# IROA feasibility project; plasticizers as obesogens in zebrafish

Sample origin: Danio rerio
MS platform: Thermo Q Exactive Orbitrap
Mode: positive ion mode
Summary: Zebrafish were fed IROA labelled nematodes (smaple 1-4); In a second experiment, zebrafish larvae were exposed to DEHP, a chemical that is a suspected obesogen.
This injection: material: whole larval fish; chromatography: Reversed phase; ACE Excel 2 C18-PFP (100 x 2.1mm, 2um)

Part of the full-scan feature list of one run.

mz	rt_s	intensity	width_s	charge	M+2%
138.122	453	7.7e4	2	-	-
132.101	453	5.2e4	2	-	-
90.507	453	5.1e4	5	-	-
147.031	453	4.3e4	94	-	-
228.133	453	2.1e5	2	-	-
111.522	453	4.5e4	33	-	-
313.162	454	5.8e4	2	-	-
151.086	454	5.2e4	2	-	-
116.107	454	5.0e4	3	-	-
196.037	454	1.3e5	2	2	-
207.545	454	8.6e4	2	-	-
90.507	454	5.6e4	2	-	-
194.175	455	1.5e5	10	-	-
131.106	455	1.2e5	9	1	-
187.032	455	8.8e4	2	2	-
316.065	455	7.0e4	2	-	-
135.062	455	4.4e4	7	-	-
215.125	455	8.9e4	4	-	-
117.091	455	1.0e5	9	-	-
83.037	455	6.3e4	1	-	-
166.144	455	8.1e4	9	-	-
230.150	455	5.3e4	2	-	-
243.182	455	5.1e4	4	2	-
123.554	456	6.9e4	9	-	-
187.126	456	6.0e4	103	-	-
90.521	456	1.0e5	2	-	-
209.078	456	1.4e5	2	-	-
73.065	456	1.2e5	10	-	-
204.122	456	7.5e4	2	-	-
73.532	456	5.6e4	12	-	-
154.052	456	4.9e4	2	-	-
187.097	456	4.1e4	2	-	-
109.065	457	4.4e4	2	-	-
152.947	457	5.2e4	14	-	-
83.517	457	5.1e4	4	-	-
171.065	457	5.0e4	2	-	-
102.060	457	4.8e4	14	-	-
195.099	457	4.0e4	4	-	-
264.141	458	7.7e4	2	-	-
90.507	458	6.1e4	3	-	-
257.147	458	5.7e4	1	-	-
94.546	458	5.6e4	45	-	-
90.055	458	5.4e4	5	-	-
76.029	458	4.9e4	1	-	-
313.162	458	1.3e5	2	-	-
123.040	458	5.3e4	16	-	-
229.092	459	9.2e4	1	-	-
246.072	459	3.1e5	2	-	-
111.541	459	2.4e5	4	-	-
79.520	459	8.6e4	3	-	-
84.081	459	6.0e4	4	-	-
117.066	459	5.5e4	2	-	-
119.071	459	2.6e5	2	1	-
153.053	459	2.5e5	2	2	-
147.099	459	2.1e5	2	-	-
200.103	459	1.8e5	2	-	-
292.067	459	1.8e5	2	-	-
75.030	459	1.7e5	2	-	-
260.098	459	1.4e5	2	-	-
144.048	459	1.3e5	2	-	-
168.121	459	1.2e5	2	-	-
395.409	459	1.2e5	56	-	-
461.188	459	9.1e4	1	-	-
676.312	459	6.9e4	2	-	-
163.095	459	2.8e5	2	-	-
153.106	459	2.7e5	2	-	-
232.130	459	2.2e5	2	-	-
117.057	459	2.1e5	2	-	-
422.237	459	1.8e5	1	-	-
146.091	459	1.7e5	2	-	-
227.079	459	1.6e5	2	-	-
164.561	459	1.3e5	2	-	-
119.090	459	1.1e5	3	-	-
469.206	459	9.7e4	2	-	-
173.079	459	8.9e4	2	-	-
420.223	459	4.4e4	2	-	-
98.077	459	4.2e4	2	-	-
172.072	459	3.9e4	1	-	-
168.571	459	2.6e5	2	-	-
197.101	459	2.2e5	2	-	-
181.097	459	2.1e5	2	-	-
124.083	459	1.6e5	2	-	-
235.106	459	1.5e5	1	-	-
138.091	459	1.2e5	2	-	-
248.123	459	1.1e5	1	-	-
185.121	459	4.7e4	2	-	-
118.064	459	4.5e4	1	-	-
145.554	459	3.8e4	2	-	-
430.258	460	2.4e5	2	-	-
74.060	460	1.8e5	15	-	-
445.222	460	1.1e5	2	-	-
124.080	460	3.8e4	2	-	-
89.507	460	2.7e5	2	-	-
148.057	460	2.2e5	2	-	-
211.117	460	1.3e5	2	-	-
224.111	460	1.2e5	2	-	-
453.242	460	1.2e5	2	-	-
152.098	460	1.1e5	2	-	-
154.087	460	9.2e4	2	-	-
252.078	460	7.4e4	2	-	-
